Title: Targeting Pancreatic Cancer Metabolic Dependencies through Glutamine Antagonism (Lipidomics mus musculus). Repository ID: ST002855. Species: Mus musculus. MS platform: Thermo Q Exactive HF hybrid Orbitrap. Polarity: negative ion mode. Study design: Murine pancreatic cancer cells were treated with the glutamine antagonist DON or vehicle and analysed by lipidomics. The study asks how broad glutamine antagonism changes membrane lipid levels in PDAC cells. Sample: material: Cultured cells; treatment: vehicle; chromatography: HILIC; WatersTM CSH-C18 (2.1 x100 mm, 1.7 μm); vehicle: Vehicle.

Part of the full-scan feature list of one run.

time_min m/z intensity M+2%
15.68 873.6796 4.4e4 -
15.68 837.6366 2.5e4 -
15.68 625.5422 1.8e4 -
15.68 916.6644 1.6e4 -
15.68 701.5946 1.0e4 -
15.68 628.5245 7.2e3 -
15.68 921.6086 6.5e3 -
15.70 942.6790 3.5e4 -
15.70 863.6507 2.9e4 -
15.70 836.6329 2.4e4 -
15.70 968.6953 2.1e4 -
15.70 928.6638 1.6e4 -
15.70 889.6662 1.6e4 -
15.70 651.5585 1.0e4 -
15.70 628.5545 7.9e3 -
15.70 1024.6830 6.5e3 -
15.72 1413.3395 3.3e4 -
15.72 912.7082 2.8e4 -
15.72 685.6024 2.1e4 -
15.72 694.5721 1.3e4 -
15.72 910.6912 1.1e4 -
15.72 600.5335 1.0e4 -
15.72 682.6269 9.8e3 -
15.72 945.6540 9.8e3 -
15.72 659.5760 8.6e3 -
15.75 654.6037 4.4e4 -
15.75 630.5607 4.0e4 -
15.75 713.5737 2.1e4 -
15.75 702.5982 2.0e4 -
15.75 477.1980 7.0e3 -
15.75 447.2185 6.2e3 -
15.77 724.6475 6.9e4 -
15.77 423.4210 5.9e4 -
15.77 700.6028 5.8e4 -
15.77 627.5614 4.0e4 47
15.77 637.5900 3.8e4 -
15.77 838.5957 2.0e4 -
15.77 646.6154 1.5e4 -
15.77 675.6166 1.2e4 -
15.77 583.2460 9.3e3 -
